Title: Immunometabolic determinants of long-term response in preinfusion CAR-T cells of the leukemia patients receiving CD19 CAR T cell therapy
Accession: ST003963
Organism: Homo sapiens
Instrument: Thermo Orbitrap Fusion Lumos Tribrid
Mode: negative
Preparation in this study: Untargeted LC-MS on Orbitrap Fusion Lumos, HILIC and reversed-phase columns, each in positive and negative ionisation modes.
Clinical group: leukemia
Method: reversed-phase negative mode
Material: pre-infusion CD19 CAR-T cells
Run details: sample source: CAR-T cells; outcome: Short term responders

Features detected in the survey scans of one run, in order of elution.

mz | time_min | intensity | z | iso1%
121.0445 | 0.46 | 8.1e4 | - | -
122.8943 | 0.46 | 7.4e4 | - | -
207.8364 | 0.47 | 1.2e5 | - | -
125.8733 | 0.50 | 1.6e5 | - | -
208.9344 | 0.50 | 5.9e4 | - | -
217.8655 | 0.51 | 3.3e5 | - | -
205.8390 | 0.51 | 1.4e5 | - | -
205.9352 | 0.51 | 1.2e5 | - | -
127.8704 | 0.51 | 1.0e5 | - | -
157.8632 | 0.51 | 9.7e4 | - | -
241.8922 | 0.51 | 6.7e4 | - | -
159.8603 | 0.51 | 6.6e4 | - | -
252.9163 | 0.53 | 3.0e5 | - | -
118.9269 | 0.53 | 1.7e5 | - | -
311.8520 | 0.53 | 1.1e5 | - | -
242.8874 | 0.53 | 1.1e5 | - | -
224.9213 | 0.53 | 9.0e4 | - | -
202.1056 | 0.55 | 5.7e4 | - | -
145.0508 | 0.56 | 9.5e4 | - | -
201.6817 | 0.56 | 7.8e4 | - | -
202.1024 | 0.56 | 6.7e4 | - | -
201.3520 | 0.56 | 5.1e4 | - | -
123.9466 | 0.57 | 2.9e5 | - | -
118.9269 | 0.57 | 1.6e5 | - | -
202.0566 | 0.57 | 1.5e5 | - | -
202.0446 | 0.57 | 7.9e4 | - | -
202.0612 | 0.61 | 2.7e5 | - | -
100.9337 | 0.61 | 1.7e5 | - | -
201.9987 | 0.61 | 6.4e4 | - | -
112.9993 | 0.62 | 2.9e5 | - | -
350.8585 | 0.62 | 1.6e5 | - | -
202.4751 | 0.62 | 9.8e4 | - | -
202.1056 | 0.62 | 6.3e4 | - | -
202.0480 | 0.63 | 8.7e4 | - | -
309.8566 | 0.67 | 2.8e5 | - | -
420.8413 | 0.67 | 2.5e5 | - | -
118.9269 | 0.67 | 2.1e5 | - | -
378.7786 | 0.67 | 2.1e5 | 1 | 12
132.9235 | 0.67 | 1.7e5 | - | -
216.8537 | 0.67 | 1.6e5 | - | -
202.0580 | 0.67 | 1.3e5 | - | -
278.8533 | 0.67 | 9.2e4 | - | -
356.8307 | 0.67 | 8.5e4 | - | -
259.8560 | 0.67 | 7.2e4 | - | -
502.7805 | 0.67 | 6.8e4 | - | -
446.7661 | 0.67 | 6.4e4 | 1 | 17
324.8588 | 0.67 | 6.3e4 | - | -
173.8715 | 0.67 | 6.1e4 | - | -
116.9330 | 0.67 | 5.7e4 | - | -
174.8640 | 0.67 | 5.6e4 | - | -
463.7682 | 0.67 | 5.1e4 | - | -
112.9994 | 0.70 | 2.9e5 | - | -
202.0442 | 0.70 | 7.4e4 | - | -
202.1120 | 0.70 | 7.0e4 | - | -
100.9337 | 0.74 | 3.1e5 | - | -
101.9412 | 0.74 | 1.8e5 | - | -
119.9076 | 0.74 | 1.3e5 | - | -
163.8976 | 0.74 | 1.2e5 | - | -
130.9367 | 0.74 | 7.2e4 | - | -
147.9471 | 0.74 | 7.2e4 | - | -
174.9265 | 0.74 | 7.1e4 | - | -
425.8333 | 0.74 | 5.3e4 | - | -
151.0709 | 0.75 | 2.9e5 | - | -
202.0486 | 0.75 | 1.3e5 | - | -
129.0195 | 0.75 | 9.0e4 | - | -
112.9994 | 0.76 | 2.8e5 | - | -
202.4731 | 0.76 | 1.5e5 | - | -
322.8869 | 0.76 | 6.4e4 | - | -
437.8141 | 0.76 | 5.5e4 | - | -
178.9493 | 0.76 | 5.3e4 | - | -
466.8340 | 0.77 | 3.4e5 | 1 | 21
114.9342 | 0.77 | 2.9e5 | - | -
146.9614 | 0.77 | 2.5e5 | - | -
118.9270 | 0.77 | 2.1e5 | - | -
246.8865 | 0.77 | 1.7e5 | - | -
320.8874 | 0.77 | 1.4e5 | - | -
131.9846 | 0.77 | 1.3e5 | - | -
102.9888 | 0.77 | 1.2e5 | - | -
291.8837 | 0.77 | 1.1e5 | - | -
201.6819 | 0.77 | 1.1e5 | - | -
375.8314 | 0.77 | 8.4e4 | 1 | 29
231.9165 | 0.77 | 6.2e4 | - | -
317.9172 | 0.77 | 6.2e4 | 1 | 32
116.0354 | 0.77 | 6.1e4 | - | -
391.8092 | 0.77 | 5.9e4 | - | -
344.8902 | 0.77 | 5.5e4 | - | -
405.8641 | 0.78 | 2.8e5 | 1 | 23
289.9492 | 0.78 | 1.8e5 | - | -
134.8948 | 0.78 | 1.6e5 | - | -
148.9499 | 0.78 | 1.5e5 | 1 | 12
482.8117 | 0.78 | 1.3e5 | - | -
519.8443 | 0.78 | 1.2e5 | 1 | 33
184.9036 | 0.78 | 1.2e5 | - | -
423.8368 | 0.78 | 1.1e5 | - | -
434.8670 | 0.78 | 1.0e5 | 1 | 25
308.9054 | 0.78 | 9.8e4 | - | -
246.9598 | 0.78 | 8.1e4 | - | -
290.9491 | 0.78 | 7.6e4 | - | -
532.8734 | 0.78 | 7.1e4 | - | -
164.9275 | 0.78 | 6.3e4 | - | -
386.9394 | 0.79 | 3.7e5 | 1 | 39
100.9337 | 0.79 | 3.0e5 | - | -
132.9236 | 0.79 | 2.7e5 | - | -
421.8377 | 0.79 | 1.7e5 | - | -
418.8917 | 0.79 | 1.7e5 | 1 | 30
503.8669 | 0.79 | 1.5e5 | 1 | 41
347.8366 | 0.79 | 1.1e5 | 1 | 32
535.8195 | 0.79 | 1.1e5 | 1 | 28
175.9688 | 0.79 | 1.1e5 | - | -
298.8841 | 0.79 | 9.4e4 | 1 | 34
262.9302 | 0.79 | 8.2e4 | 1 | 30
273.9109 | 0.79 | 8.1e4 | - | -
265.8774 | 0.79 | 6.8e4 | - | -
291.9468 | 0.79 | 6.4e4 | - | -
580.8146 | 0.79 | 5.9e4 | 1 | 43
422.8864 | 0.79 | 5.3e4 | - | -
518.8959 | 0.79 | 5.1e4 | - | -
136.8918 | 0.79 | 5.1e4 | - | -
160.9828 | 0.80 | 7.3e4 | - | -
516.8971 | 0.81 | 8.8e4 | - | -
314.8614 | 0.81 | 7.4e4 | - | -
156.9631 | 0.81 | 6.4e4 | - | -
517.8984 | 0.81 | 5.1e4 | - | -
596.7923 | 0.81 | 5.0e4 | - | -
457.8742 | 0.82 | 1.3e5 | - | -
343.8938 | 0.83 | 3.1e5 | - | -
132.9236 | 0.83 | 2.3e5 | - | -
356.9242 | 0.83 | 1.7e5 | - | -
340.9465 | 0.83 | 1.7e5 | 1 | 30
303.9129 | 0.83 | 1.3e5 | - | -
111.0201 | 0.83 | 1.2e5 | - | -
298.8964 | 0.83 | 1.0e5 | - | -
329.8387 | 0.83 | 1.0e5 | - | -
489.8253 | 0.83 | 7.5e4 | - | -
252.8908 | 0.83 | 6.9e4 | - | -
359.8715 | 0.83 | 6.3e4 | - | -
242.9436 | 0.84 | 3.8e5 | - | -
411.8814 | 0.84 | 2.6e5 | - | -
479.8686 | 0.84 | 1.4e5 | - | -
410.8610 | 0.85 | 3.8e5 | - | -
643.8520 | 0.85 | 3.5e5 | - | -
575.8640 | 0.85 | 3.5e5 | - | -
501.8636 | 0.85 | 3.2e5 | - | -
786.8439 | 0.85 | 3.1e5 | - | -
396.8919 | 0.85 | 3.1e5 | - | -
546.8365 | 0.85 | 3.1e5 | - | -
838.8540 | 0.85 | 2.8e5 | - | -
310.9313 | 0.85 | 2.8e5 | - | -
462.8792 | 0.85 | 2.7e5 | - | -
326.9037 | 0.85 | 2.7e5 | - | -
530.8664 | 0.85 | 2.7e5 | - | -
433.8758 | 0.85 | 2.6e5 | - | -
598.8543 | 0.85 | 2.4e5 | - | -
274.8857 | 0.85 | 2.4e5 | - | -
184.9164 | 0.85 | 2.2e5 | - | -
569.8512 | 0.85 | 2.1e5 | - | -
328.9043 | 0.85 | 1.6e5 | - | -
532.8670 | 0.85 | 1.4e5 | - | -
297.9009 | 0.85 | 1.3e5 | - | -
258.9158 | 0.85 | 1.2e5 | - | -
668.8430 | 0.85 | 1.2e5 | - | -
398.8872 | 0.85 | 1.2e5 | - | -
129.9759 | 0.85 | 6.3e4 | - | -
200.9671 | 0.85 | 2.8e5 | - | -
156.9757 | 0.85 | 1.9e5 | - | -
906.8423 | 0.85 | 1.5e5 | - | -
117.0194 | 0.85 | 1.2e5 | - | -
358.9223 | 0.85 | 6.1e4 | - | -
478.8485 | 0.87 | 3.6e5 | - | -
849.8525 | 0.87 | 2.6e5 | - | -
789.8524 | 0.87 | 2.5e5 | - | -
713.8772 | 0.87 | 2.3e5 | - | -
857.8399 | 0.87 | 2.2e5 | 1 | 61
917.8408 | 0.87 | 2.2e5 | - | -
985.8279 | 0.87 | 2.2e5 | - | -
721.8648 | 0.87 | 2.1e5 | - | -
781.8639 | 0.87 | 2.1e5 | - | -
883.8453 | 0.87 | 2.0e5 | - | -
891.8324 | 0.87 | 1.9e5 | - | -
637.8389 | 0.87 | 1.8e5 | - | -
682.8123 | 0.87 | 1.8e5 | - | -
831.8329 | 0.87 | 1.8e5 | - | -
1053.8157 | 0.87 | 1.7e5 | - | -
1069.7913 | 0.87 | 1.7e5 | - | -
687.8706 | 0.87 | 1.6e5 | - | -
922.8199 | 0.87 | 1.5e5 | - | -
925.8285 | 0.87 | 1.5e5 | 1 | 83
1001.8015 | 0.87 | 1.5e5 | - | -
951.8334 | 0.88 | 3.1e5 | - | -
711.8382 | 0.88 | 2.7e5 | - | -
855.8353 | 0.88 | 2.6e5 | - | -
854.3317 | 0.88 | 2.4e5 | 2 | 87
614.8238 | 0.88 | 2.3e5 | - | -
779.8255 | 0.88 | 2.2e5 | - | -
820.3373 | 0.88 | 2.0e5 | - | -
888.3279 | 0.88 | 1.9e5 | - | -
786.3442 | 0.88 | 1.8e5 | - | -
847.8107 | 0.88 | 1.7e5 | - | -
886.7746 | 0.88 | 1.6e5 | - | -
763.8457 | 0.88 | 1.6e5 | - | -
1121.8018 | 0.88 | 1.6e5 | - | -
816.3594 | 0.88 | 1.5e5 | - | -
990.3071 | 0.88 | 1.4e5 | - | -
1062.8046 | 0.88 | 1.2e5 | - | -
959.8194 | 0.88 | 1.1e5 | - | -
246.9453 | 0.89 | 3.3e5 | - | -
518.8956 | 0.89 | 2.7e5 | - | -
722.8583 | 0.89 | 2.7e5 | - | -
654.8709 | 0.89 | 2.6e5 | - | -
790.8479 | 0.89 | 2.5e5 | - | -
450.9080 | 0.89 | 2.4e5 | - | -
1303.7718 | 0.90 | 2.9e5 | - | -
1379.2468 | 0.90 | 2.8e5 | - | -
1171.7740 | 0.90 | 1.6e5 | - | -
161.0458 | 0.90 | 1.4e5 | - | -
1217.7627 | 0.91 | 3.7e5 | - | -
1166.1136 | 0.91 | 3.6e5 | - | -
951.4995 | 0.91 | 3.6e5 | - | -
1201.1233 | 0.91 | 3.5e5 | - | -
1229.1105 | 0.91 | 3.5e5 | - | -
202.1196 | 0.91 | 3.5e5 | - | -
1075.4611 | 0.91 | 3.4e5 | - | -
1243.2706 | 0.91 | 3.4e5 | - | -
810.8367 | 0.91 | 3.4e5 | - | -
1184.1167 | 0.91 | 3.3e5 | - | -
1302.0894 | 0.91 | 3.2e5 | - | -
1297.0968 | 0.91 | 3.1e5 | - | -
1143.4516 | 0.91 | 3.1e5 | - | -
1209.7744 | 0.91 | 3.1e5 | - | -
1291.4393 | 0.91 | 3.0e5 | - | -
688.8353 | 0.91 | 3.0e5 | - | -
1234.1013 | 0.91 | 3.0e5 | - | -
552.8596 | 0.91 | 2.9e5 | - | -
1141.7892 | 0.91 | 2.8e5 | - | -
1345.7528 | 0.91 | 2.7e5 | - | -
1149.7762 | 0.91 | 2.7e5 | - | -
1274.4360 | 0.91 | 2.6e5 | - | -
979.3091 | 0.91 | 2.6e5 | 2 | 105
1042.8196 | 0.91 | 2.6e5 | - | -
1420.7264 | 0.91 | 2.5e5 | - | -
623.3943 | 0.91 | 2.4e5 | - | -
1337.7644 | 0.91 | 2.4e5 | - | -
1088.1419 | 0.91 | 1.8e5 | - | -
128.9598 | 0.92 | 2.1e5 | - | -
850.8194 | 0.93 | 3.3e5 | - | -
280.8750 | 0.95 | 2.8e5 | - | -
552.6837 | 0.97 | 3.8e5 | - | -
504.6774 | 0.97 | 3.8e5 | - | -
590.6099 | 0.97 | 3.4e5 | - | -
762.4890 | 0.97 | 3.4e5 | - | -
610.6413 | 0.97 | 3.4e5 | - | -
356.7780 | 0.97 | 3.3e5 | - | -
366.7606 | 0.97 | 3.3e5 | - | -
532.6508 | 0.97 | 3.2e5 | - | -
494.7248 | 0.97 | 3.0e5 | - | -
428.7134 | 0.97 | 2.9e5 | - | -
535.6466 | 0.97 | 2.5e5 | - | -
614.5962 | 0.97 | 2.4e5 | - | -
482.6779 | 0.97 | 2.3e5 | - | -
554.6806 | 0.97 | 2.3e5 | - | -
670.5976 | 0.97 | 2.0e5 | - | -
616.5923 | 0.97 | 1.8e5 | - | -
510.7173 | 0.97 | 1.7e5 | - | -
728.5577 | 0.97 | 1.5e5 | - | -
532.6987 | 0.98 | 3.4e5 | - | -
368.7577 | 0.98 | 3.4e5 | - | -
181.9668 | 0.99 | 3.8e5 | - | -
474.7403 | 0.99 | 3.4e5 | - | -
346.7763 | 0.99 | 3.2e5 | - | -
140.0123 | 0.99 | 3.0e5 | - | -
216.8815 | 0.99 | 2.8e5 | - | -
532.7466 | 0.99 | 2.5e5 | - | -
416.7815 | 0.99 | 2.2e5 | - | -
344.7790 | 0.99 | 2.1e5 | - | -
110.8994 | 0.99 | 2.0e5 | - | -
138.9152 | 1.00 | 3.4e5 | - | -
394.7995 | 1.00 | 2.8e5 | - | -
357.0518 | 1.00 | 2.6e5 | - | -
108.9023 | 1.00 | 2.4e5 | - | -
452.7584 | 1.00 | 2.3e5 | - | -
348.8208 | 1.00 | 1.6e5 | - | -
314.8363 | 1.00 | 1.3e5 | - | -
336.8409 | 1.00 | 1.3e5 | - | -
510.7650 | 1.00 | 1.3e5 | - | -
214.0494 | 1.00 | 1.2e5 | - | -
418.8265 | 1.00 | 1.2e5 | - | -
126.0038 | 1.00 | 8.0e4 | - | -
416.8294 | 1.01 | 3.5e5 | - | -
454.8037 | 1.01 | 2.6e5 | - | -
168.0438 | 1.01 | 2.6e5 | - | -
476.7852 | 1.01 | 2.1e5 | - | -
258.8743 | 1.01 | 2.0e5 | - | -
536.7886 | 1.01 | 1.9e5 | - | -
243.9669 | 1.01 | 1.8e5 | - | -
594.7475 | 1.01 | 1.8e5 | - | -
166.8340 | 1.01 | 1.7e5 | - | -
512.7620 | 1.01 | 1.6e5 | - | -
218.0358 | 1.01 | 1.2e5 | - | -
350.8183 | 1.01 | 1.1e5 | - | -
596.7451 | 1.01 | 1.0e5 | - | -
572.7655 | 1.01 | 1.0e5 | - | -
363.9262 | 1.01 | 7.7e4 | - | -
145.0625 | 1.01 | 5.8e4 | - | -
396.8444 | 1.02 | 3.8e5 | - | -
204.0040 | 1.02 | 3.8e5 | - | -
175.8405 | 1.02 | 2.8e5 | - | -
125.8737 | 1.02 | 2.7e5 | - | -
158.8475 | 1.02 | 2.6e5 | - | -
170.9029 | 1.02 | 2.6e5 | - | -
225.9875 | 1.02 | 2.4e5 | - | -
478.8296 | 1.02 | 2.2e5 | - | -
195.8209 | 1.02 | 2.2e5 | - | -
252.9062 | 1.02 | 2.0e5 | - | -
514.8067 | 1.02 | 1.8e5 | - | -
168.0286 | 1.02 | 1.8e5 | - | -
221.0534 | 1.02 | 1.5e5 | - | -
407.9467 | 1.02 | 1.2e5 | - | -
345.9468 | 1.02 | 1.2e5 | - | -
598.7892 | 1.02 | 1.2e5 | - | -
410.8216 | 1.02 | 1.2e5 | - | -
477.0141 | 1.02 | 1.1e5 | - | -
290.8623 | 1.02 | 1.0e5 | - | -
172.9001 | 1.02 | 9.4e4 | - | -
102.0564 | 1.02 | 8.3e4 | - | -
718.7487 | 1.02 | 7.5e4 | - | -
292.0736 | 1.02 | 7.5e4 | - | -
316.9821 | 1.02 | 7.3e4 | - | -
286.9717 | 1.02 | 6.5e4 | - | -
340.8593 | 1.02 | 6.4e4 | - | -
516.8042 | 1.02 | 6.2e4 | - | -
171.0075 | 1.02 | 6.1e4 | - | -
412.8188 | 1.02 | 5.9e4 | - | -
137.8923 | 1.02 | 3.8e5 | - | -
279.0496 | 1.02 | 3.6e5 | - | -
532.9790 | 1.02 | 3.4e5 | - | -
576.8074 | 1.02 | 3.0e5 | - | -
654.9836 | 1.02 | 3.0e5 | - | -
530.9819 | 1.02 | 2.9e5 | - | -
554.8247 | 1.02 | 2.0e5 | - | -
158.9261 | 1.02 | 1.9e5 | - | -
619.0058 | 1.02 | 1.8e5 | - | -
242.0807 | 1.02 | 1.7e5 | - | -
696.7670 | 1.02 | 1.7e5 | - | -
431.0383 | 1.02 | 1.7e5 | - | -
738.9660 | 1.02 | 1.6e5 | - | -
232.9029 | 1.02 | 1.6e5 | - | -
169.8349 | 1.02 | 1.6e5 | - | -
287.9876 | 1.02 | 1.4e5 | - | -
532.8430 | 1.02 | 1.3e5 | - | -
650.9413 | 1.02 | 1.3e5 | - | -
210.8090 | 1.02 | 1.3e5 | - | -
652.9392 | 1.02 | 1.3e5 | - | -
557.0052 | 1.02 | 1.2e5 | - | -
676.9648 | 1.02 | 1.2e5 | - | -
352.8626 | 1.02 | 1.1e5 | - | -
385.9650 | 1.02 | 1.1e5 | - | -
590.9380 | 1.02 | 1.0e5 | - | -
674.7853 | 1.02 | 1.0e5 | - | -
796.9242 | 1.02 | 9.9e4 | - | -
712.9421 | 1.02 | 9.7e4 | - | -
335.0695 | 1.02 | 9.4e4 | - | -
296.8963 | 1.02 | 9.2e4 | - | -
714.9396 | 1.02 | 9.2e4 | - | -
358.8708 | 1.02 | 8.9e4 | - | -
208.8119 | 1.02 | 8.4e4 | - | -
734.9248 | 1.02 | 8.4e4 | - | -
399.0093 | 1.02 | 7.9e4 | - | -
488.9969 | 1.02 | 7.7e4 | - | -
288.7797 | 1.02 | 7.7e4 | - | -
354.0741 | 1.02 | 7.1e4 | - | -
472.8219 | 1.02 | 6.9e4 | - | -
438.8381 | 1.02 | 6.4e4 | - | -
710.8981 | 1.02 | 6.4e4 | - | -
614.9651 | 1.02 | 6.3e4 | - | -
175.8504 | 1.02 | 6.2e4 | - | -
816.7290 | 1.02 | 5.4e4 | - | -
836.9426 | 1.03 | 1.9e5 | - | -
795.1585 | 1.03 | 1.3e5 | - | -
858.9251 | 1.03 | 7.7e4 | - | -
490.9938 | 1.03 | 6.8e4 | - | -
999.1009 | 1.03 | 5.4e4 | - | -
355.0901 | 1.04 | 1.4e5 | - | -
412.8842 | 1.05 | 2.5e5 | - | -
857.1595 | 1.05 | 2.3e5 | 1 | 20
425.0934 | 1.05 | 2.3e5 | - | -
673.0196 | 1.05 | 2.0e5 | - | -
167.8375 | 1.05 | 1.6e5 | - | -
181.0394 | 1.05 | 1.6e5 | - | -
483.9674 | 1.05 | 1.2e5 | - | -
121.0449 | 1.05 | 1.1e5 | - | -
117.0196 | 1.05 | 1.1e5 | - | -
171.8323 | 1.05 | 9.4e4 | - | -
129.0197 | 1.05 | 8.8e4 | - | -
184.9868 | 1.05 | 7.1e4 | - | -
168.9915 | 1.05 | 6.6e4 | - | -
178.9406 | 1.05 | 5.7e4 | - | -
422.6491 | 1.05 | 5.2e4 | - | -
259.0234 | 1.06 | 3.8e5 | - | -
261.8062 | 1.06 | 3.6e5 | - | -
156.8665 | 1.06 | 3.6e5 | - | -
